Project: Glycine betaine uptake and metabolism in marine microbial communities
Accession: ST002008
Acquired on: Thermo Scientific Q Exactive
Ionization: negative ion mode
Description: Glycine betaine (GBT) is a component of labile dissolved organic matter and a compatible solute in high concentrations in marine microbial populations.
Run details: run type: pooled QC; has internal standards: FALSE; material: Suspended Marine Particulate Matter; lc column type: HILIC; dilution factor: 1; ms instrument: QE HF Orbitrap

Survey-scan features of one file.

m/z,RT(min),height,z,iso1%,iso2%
166.0535,16.09,1.4e5,-,-,-
222.9146,16.09,1.1e5,-,-,-
61.0167,16.12,6.5e5,-,-,-
61.0037,16.12,2.2e5,-,-,-
190.9743,16.12,1.1e5,-,-,-
61.0173,16.17,4.6e5,-,-,-
114.9351,16.17,1.8e5,-,-,-
80.0105,16.17,1.8e5,-,-,-
129.0911,16.17,1.3e5,-,-,-
89.0232,16.17,1.1e5,-,-,-
94.9919,16.17,1.1e5,-,-,-
65.0133,16.20,8.9e5,-,-,-
92.0242,16.20,5.6e5,-,-,-
205.1593,16.20,1.6e5,-,-,-
216.0887,16.20,1.0e5,-,-,-
145.0510,16.21,8.2e5,-,-,-
108.0191,16.21,2.0e5,-,-,-
125.0345,16.21,1.9e5,-,-,-
137.0346,16.21,1.5e5,-,-,-
146.0350,16.21,1.2e5,-,-,-
148.0506,16.23,5.3e5,-,-,-
60.9787,16.23,2.3e5,-,-,-
227.8162,16.23,2.0e5,-,-,-
249.9702,16.25,2.0e5,-,-,-
72.0079,16.25,1.8e5,-,-,-
164.0822,16.25,7.8e4,-,-,-
76.9688,16.26,1.6e5,-,-,-
248.9223,16.26,1.5e5,-,-,-
137.9395,16.26,1.1e5,-,-,-
171.1383,16.26,9.3e4,-,-,-
100.0393,16.26,8.6e4,-,-,-
165.0187,16.29,1.5e5,-,-,-
60.9775,16.34,1.6e5,-,-,-
560.8761,16.36,8.7e4,-,-,-
121.0508,16.37,8.8e5,-,-,-
105.0447,16.37,8.7e5,-,-,-
120.0556,16.37,8.6e5,-,-,-
163.0616,16.37,8.1e5,-,-,-
171.0668,16.37,7.9e5,-,-,-
150.0663,16.37,7.8e5,-,-,-
157.0510,16.37,7.3e5,-,-,-
82.0398,16.37,7.1e5,-,-,-
82.0286,16.37,6.9e5,-,-,-
130.0400,16.37,6.8e5,-,-,-
107.0240,16.37,6.6e5,-,-,-
159.0668,16.37,6.4e5,-,-,-
95.0239,16.37,5.8e5,-,-,-
118.0399,16.37,5.7e5,-,-,-
108.0191,16.37,5.5e5,-,-,-
81.0446,16.37,5.4e5,-,-,-
90.0085,16.37,5.1e5,-,-,-
186.0778,16.37,5.0e5,-,-,-
162.0664,16.37,4.6e5,-,-,-
110.0348,16.37,4.6e5,-,-,-
123.0553,16.37,4.5e5,-,-,-
124.0505,16.37,4.4e5,-,-,-
133.0509,16.37,4.4e5,-,-,-
138.0662,16.37,4.4e5,-,-,-
99.0188,16.37,4.2e5,-,-,-
147.0666,16.37,4.2e5,-,-,-
175.0617,16.37,3.9e5,-,-,-
93.0082,16.37,3.9e5,-,-,-
121.0396,16.37,3.6e5,-,-,-
97.0395,16.37,3.5e5,-,-,-
187.0619,16.37,3.5e5,-,-,-
189.0775,16.37,3.4e5,-,-,-
149.0460,16.37,3.4e5,-,-,-
173.0825,16.37,3.3e5,-,-,-
125.0345,16.37,3.2e5,-,-,-
198.0781,16.37,3.0e5,-,-,-
177.0773,16.37,3.0e5,-,-,-
202.0729,16.37,2.6e5,-,-,-
190.0728,16.37,2.5e5,-,-,-
144.0557,16.37,2.3e5,-,-,-
172.0621,16.37,2.3e5,-,-,-
161.0460,16.37,2.3e5,-,-,-
173.0460,16.37,2.0e5,-,-,-
146.0714,16.37,2.0e5,-,-,-
122.9665,16.37,9.9e4,-,-,-
133.0397,16.39,1.6e5,-,-,-
61.0096,16.40,2.0e5,-,-,-
227.8151,16.42,2.3e5,-,-,-
190.9742,16.42,9.5e4,-,-,-
248.9221,16.44,1.3e5,-,-,-
60.9730,16.45,1.9e5,-,-,-
138.0186,16.45,1.5e5,-,-,-
85.0283,16.45,1.0e5,-,-,-
180.9574,16.47,4.5e5,-,-,-
165.0186,16.47,1.6e5,-,-,-
61.0270,16.48,3.0e5,-,-,-
171.1382,16.48,1.2e5,-,-,-
222.9145,16.48,1.2e5,-,-,-
134.9808,16.48,9.9e4,-,-,-
199.1697,16.50,9.1e4,-,-,-
103.0025,16.50,9.0e4,-,-,-
61.0031,16.51,3.1e5,-,-,-
61.0044,16.53,1.8e5,-,-,-
60.9791,16.55,2.6e5,-,-,-
268.9187,16.55,2.1e5,-,-,-
131.0353,16.58,5.5e5,-,-,-
90.0085,16.58,3.4e5,-,-,-
93.0082,16.58,2.6e5,-,-,-
96.0079,16.58,1.3e5,-,-,-
188.9538,16.58,1.3e5,-,-,-
134.0350,16.59,3.9e5,-,-,-
72.0079,16.59,1.4e5,-,-,-
96.0556,16.59,1.3e5,-,-,-
100.0393,16.59,1.2e5,-,-,-
100.0029,16.59,1.1e5,-,-,-
138.0188,16.59,9.8e4,-,-,-
145.0510,16.61,8.3e5,-,-,-
147.0667,16.61,2.5e5,-,-,-
172.0621,16.61,2.4e5,-,-,-
198.0780,16.61,1.8e5,-,-,-
94.0286,16.61,9.3e4,-,-,-
82.0286,16.63,3.7e5,-,-,-
108.0192,16.63,1.9e5,-,-,-
76.9688,16.63,1.4e5,-,-,-
92.0242,16.64,5.0e5,-,-,-
118.0400,16.64,3.8e5,-,-,-
111.0552,16.64,2.1e5,-,-,-
189.0776,16.64,2.0e5,-,-,-
121.0396,16.64,1.8e5,-,-,-
144.0558,16.64,1.7e5,-,-,-
94.9919,16.66,1.3e5,-,-,-
304.9207,16.66,1.2e5,-,-,-
222.9147,16.69,1.1e5,-,-,-
89.0232,16.73,1.0e5,-,-,-
66.0085,16.77,3.2e5,-,-,-
60.9567,16.80,3.0e5,-,-,-
105.9348,16.80,2.2e5,-,-,-
171.1383,16.81,1.5e5,-,-,-
141.0005,16.81,1.3e5,-,-,-
118.0399,16.85,8.7e5,-,-,-
122.0349,16.85,8.3e5,-,-,-
134.0350,16.85,7.9e5,-,-,-
121.0508,16.85,7.7e5,-,-,-
105.0446,16.85,7.6e5,-,-,-
157.0511,16.85,7.6e5,-,-,-
130.0400,16.85,7.0e5,-,-,-
159.0667,16.85,7.0e5,-,-,-
136.0506,16.85,6.6e5,-,-,-
163.0617,16.85,6.5e5,-,-,-
171.0669,16.85,6.2e5,-,-,-
92.0242,16.85,6.1e5,-,-,-
186.0778,16.85,5.7e5,-,-,-
162.0664,16.85,5.5e5,-,-,-
147.0666,16.85,5.5e5,-,-,-
133.0510,16.85,4.7e5,-,-,-
175.0619,16.85,4.7e5,-,-,-
107.0240,16.85,4.5e5,-,-,-
123.0553,16.85,4.3e5,-,-,-
149.0459,16.85,3.5e5,-,-,-
93.0082,16.85,3.3e5,-,-,-
189.0776,16.85,2.5e5,-,-,-
227.8135,16.85,2.3e5,-,-,-
108.0192,16.85,2.0e5,-,-,-
134.9809,16.85,1.2e5,-,-,-
240.9462,16.85,1.1e5,-,-,-
138.0187,16.85,9.0e4,-,-,-
138.0662,16.86,1.8e5,-,-,-
205.1594,16.88,1.5e5,-,-,-
139.0503,16.89,8.7e4,-,-,-
61.0268,16.92,2.9e5,-,-,-
111.0552,16.94,2.6e5,-,-,-
156.9423,16.94,1.5e5,-,-,-
129.0911,16.96,1.2e5,-,-,-
190.9743,16.96,1.0e5,-,-,-
228.9315,16.97,1.2e5,-,-,-
61.0010,17.00,9.0e5,-,-,-
61.0042,17.00,1.6e5,-,-,-
265.9103,17.02,1.5e5,-,-,-
214.9335,17.02,8.5e4,-,-,-
96.0080,17.03,1.0e5,-,-,-
304.9206,17.05,1.6e5,-,-,-
213.0730,17.07,1.7e5,-,-,-
134.9809,17.07,1.4e5,-,-,-
227.8138,17.08,2.2e5,-,-,-
165.0185,17.10,1.7e5,-,-,-
248.9223,17.10,1.4e5,-,-,-
157.0115,17.10,1.3e5,-,-,-
61.0029,17.15,3.0e5,-,-,-
97.0396,17.15,2.4e5,-,-,-
60.8695,17.18,7.3e5,-,-,-
145.0510,17.19,8.5e5,-,-,-
163.0618,17.19,5.6e5,-,-,-
123.0553,17.19,3.5e5,-,-,-
125.0346,17.19,2.6e5,-,-,-
121.0396,17.19,2.3e5,-,-,-
93.0083,17.19,2.2e5,-,-,-
312.9021,17.19,1.6e5,-,-,-
222.9146,17.19,1.2e5,-,-,-
228.9318,17.19,1.2e5,-,-,-
65.0133,17.21,8.2e5,-,-,-
92.0242,17.21,5.6e5,-,-,-
136.0506,17.21,5.0e5,-,-,-
66.0085,17.21,4.1e5,-,-,-
105.9348,17.21,1.5e5,-,-,-
227.8180,17.21,1.4e5,-,-,-
190.9743,17.21,1.2e5,-,-,-
322.9188,17.21,1.0e5,-,-,-
166.0535,17.22,1.4e5,-,-,-
122.0348,17.29,4.4e5,-,-,-
96.0079,17.29,1.5e5,-,-,-
144.0557,17.30,2.2e5,-,-,-
101.0232,17.32,1.3e5,-,-,-
73.0283,17.35,2.6e5,-,-,-
80.0105,17.35,1.7e5,-,-,-
86.0236,17.37,3.8e5,-,-,-
215.0739,17.37,2.0e5,-,-,-
172.0621,17.37,1.7e5,-,-,-
202.0729,17.37,1.5e5,-,-,-
161.0459,17.37,1.5e5,-,-,-
89.0232,17.37,1.2e5,-,-,-
280.9055,17.38,1.6e5,-,-,-
312.9019,17.38,9.2e4,-,-,-
227.8166,17.40,2.4e5,-,-,-
61.9991,17.41,1.4e5,-,-,-
256.9107,17.43,1.7e5,-,-,-
188.9538,17.43,1.2e5,-,-,-
76.9688,17.43,1.2e5,-,-,-
61.0168,17.45,9.0e5,-,-,-
68.0130,17.45,7.8e5,-,-,-
60.9664,17.45,7.7e5,-,-,-
82.0286,17.45,5.4e5,-,-,-
81.0446,17.45,4.6e5,-,-,-
108.0192,17.45,2.8e5,-,-,-
138.0662,17.45,2.3e5,-,-,-
146.0349,17.45,1.2e5,-,-,-
131.0353,17.49,5.1e5,-,-,-
149.0459,17.49,2.1e5,-,-,-
173.0824,17.49,1.5e5,-,-,-
128.0343,17.49,9.6e4,-,-,-
222.9146,17.51,1.0e5,-,-,-
61.0042,17.52,2.1e5,-,-,-
227.8130,17.52,1.9e5,-,-,-
171.1383,17.52,1.4e5,-,-,-
60.9569,17.54,2.6e5,-,-,-
61.0038,17.54,2.1e5,-,-,-
133.9841,17.56,7.4e4,-,-,-
92.0242,17.57,8.9e5,-,-,-
136.0506,17.57,8.8e5,-,-,-
131.0353,17.57,8.5e5,-,-,-
91.0290,17.57,8.4e5,-,-,-
122.0348,17.57,7.3e5,-,-,-
159.0668,17.57,6.2e5,-,-,-
130.0400,17.57,6.0e5,-,-,-
171.0668,17.57,6.0e5,-,-,-
121.0508,17.57,5.5e5,-,-,-
107.0239,17.57,4.9e5,-,-,-
82.0399,17.57,4.6e5,-,-,-
90.0085,17.57,4.4e5,-,-,-
175.0618,17.57,4.4e5,-,-,-
95.0239,17.57,4.4e5,-,-,-
110.0348,17.57,3.9e5,-,-,-
187.0619,17.57,3.8e5,-,-,-
93.0082,17.57,3.8e5,-,-,-
186.0779,17.57,3.6e5,-,-,-
162.0664,17.57,3.1e5,-,-,-
161.0460,17.57,2.6e5,-,-,-
146.0714,17.57,2.4e5,-,-,-
111.0188,17.57,2.3e5,-,-,-
117.0183,17.57,2.1e5,-,-,-
179.0566,17.57,1.5e5,-,-,-
100.0392,17.59,1.3e5,-,-,-
61.0164,17.60,8.5e5,-,-,-
80.0105,17.60,1.4e5,-,-,-
190.0729,17.65,1.8e5,-,-,-
312.9018,17.67,1.0e5,-,-,-
134.0350,17.68,6.6e5,-,-,-
120.0556,17.68,5.7e5,-,-,-
118.0400,17.68,5.2e5,-,-,-
105.0446,17.68,4.7e5,-,-,-
133.0509,17.68,4.6e5,-,-,-
157.0512,17.68,3.7e5,-,-,-
144.0558,17.68,2.4e5,-,-,-
133.0397,17.68,2.3e5,-,-,-
256.9466,17.70,9.5e4,-,-,-
61.0047,17.71,2.4e5,-,-,-
134.9810,17.73,9.3e4,-,-,-
190.9742,17.74,1.3e5,-,-,-
68.0130,17.78,8.4e5,-,-,-
82.0286,17.78,7.3e5,-,-,-
111.0552,17.78,3.2e5,-,-,-
124.0505,17.78,2.5e5,-,-,-
125.0345,17.78,2.1e5,-,-,-
156.9423,17.78,2.1e5,-,-,-
113.0345,17.78,1.7e5,-,-,-
137.0347,17.78,1.5e5,-,-,-
171.1383,17.78,1.3e5,-,-,-
105.0447,17.79,3.9e5,-,-,-
112.9981,17.79,1.4e5,-,-,-
173.0462,17.81,1.7e5,-,-,-
228.9320,17.81,1.1e5,-,-,-
222.9147,17.81,8.7e4,-,-,-
60.8695,17.84,7.4e5,-,-,-
61.0270,17.84,3.3e5,-,-,-
227.8121,17.84,1.7e5,-,-,-
135.9441,17.84,1.4e5,-,-,-
205.1593,17.89,1.5e5,-,-,-
133.9840,17.89,1.1e5,-,-,-
101.0233,17.92,1.4e5,-,-,-
102.0549,17.95,1.1e5,-,-,-
312.9020,17.97,1.1e5,-,-,-
162.9592,17.98,1.5e5,-,-,-
60.9733,18.00,2.0e5,-,-,-
213.0730,18.00,1.7e5,-,-,-
117.0182,18.00,1.6e5,-,-,-
280.9056,18.00,1.3e5,-,-,-
61.0106,18.01,1.7e5,-,-,-
60.8696,18.04,6.4e5,-,-,-
248.9223,18.04,1.8e5,-,-,-
256.9108,18.04,1.2e5,-,-,-
60.9822,18.06,4.5e5,-,-,-
60.9566,18.08,3.4e5,-,-,-
177.0773,18.08,1.4e5,-,-,-
69.0082,18.08,1.4e5,-,-,-
65.9972,18.08,1.4e5,-,-,-
113.0345,18.08,1.3e5,-,-,-
76.9688,18.08,1.2e5,-,-,-
330.9001,18.08,1.0e5,-,-,-
131.0353,18.09,4.5e5,-,-,-
190.9743,18.09,1.6e5,-,-,-
96.0079,18.09,1.2e5,-,-,-
133.0397,18.09,1.1e5,-,-,-
100.0029,18.09,1.1e5,-,-,-
166.0535,18.09,9.1e4,-,-,-
188.9539,18.11,1.2e5,-,-,-
134.9808,18.11,1.0e5,-,-,-
72.0079,18.12,1.9e5,-,-,-
227.8134,18.15,2.1e5,-,-,-
61.0269,18.17,2.9e5,-,-,-
265.9102,18.19,1.2e5,-,-,-
205.1593,18.20,1.7e5,-,-,-
105.9348,18.22,1.0e5,-,-,-
173.0824,18.23,1.4e5,-,-,-
108.0191,18.28,1.9e5,-,-,-
201.0777,18.28,1.7e5,-,-,-
214.0804,18.28,1.6e5,-,-,-
100.0028,18.28,1.1e5,-,-,-
105.0446,18.30,4.4e5,-,-,-
119.0240,18.30,2.1e5,-,-,-
187.0619,18.30,2.0e5,-,-,-
60.9781,18.30,2.0e5,-,-,-
198.0779,18.30,1.9e5,-,-,-
133.0396,18.30,1.8e5,-,-,-
144.0558,18.30,1.8e5,-,-,-
164.0457,18.30,1.5e5,-,-,-
133.0591,18.30,1.1e5,-,-,-
61.0269,18.31,3.1e5,-,-,-
60.9733,18.31,1.6e5,-,-,-
76.9688,18.31,1.3e5,-,-,-
172.0622,18.34,2.6e5,-,-,-
216.0887,18.34,1.7e5,-,-,-
146.0350,18.34,1.5e5,-,-,-
146.0714,18.34,1.2e5,-,-,-
61.0268,18.36,2.8e5,-,-,-
312.9026,18.36,1.2e5,-,-,-
80.0105,18.39,1.5e5,-,-,-
248.9223,18.39,1.2e5,-,-,-
166.0537,18.39,1.0e5,-,-,-
171.1383,18.44,1.6e5,-,-,-
191.0933,18.44,1.0e5,-,-,-
121.0509,18.45,5.9e5,-,-,-
118.0400,18.45,5.2e5,-,-,-
90.0086,18.45,2.6e5,-,-,-
190.0729,18.45,2.2e5,-,-,-
119.0240,18.45,2.2e5,-,-,-
82.0286,18.47,8.6e5,-,-,-
136.0506,18.47,8.1e5,-,-,-
92.0242,18.47,7.2e5,-,-,-
148.0507,18.47,7.1e5,-,-,-
134.0350,18.47,6.5e5,-,-,-
163.0617,18.47,6.3e5,-,-,-
120.0556,18.47,6.2e5,-,-,-
61.0021,18.47,6.0e5,-,-,-
122.0348,18.47,6.0e5,-,-,-
131.0353,18.47,5.8e5,-,-,-
98.0236,18.47,5.4e5,-,-,-
82.0398,18.47,4.9e5,-,-,-
105.0447,18.47,4.6e5,-,-,-
130.0400,18.47,4.4e5,-,-,-
123.0553,18.47,4.3e5,-,-,-
157.0512,18.47,4.1e5,-,-,-
110.0348,18.47,4.0e5,-,-,-
108.0192,18.47,4.0e5,-,-,-
171.0668,18.47,4.0e5,-,-,-
124.0506,18.47,4.0e5,-,-,-
159.0668,18.47,3.9e5,-,-,-
107.0239,18.47,3.9e5,-,-,-
99.0188,18.47,3.9e5,-,-,-
93.0082,18.47,3.8e5,-,-,-
61.0046,18.47,3.7e5,-,-,-
175.0619,18.47,3.7e5,-,-,-
149.0460,18.47,3.6e5,-,-,-
111.0188,18.47,3.4e5,-,-,-
133.0510,18.47,3.3e5,-,-,-
162.0664,18.47,3.1e5,-,-,-
125.0345,18.47,3.1e5,-,-,-
97.0396,18.47,2.7e5,-,-,-
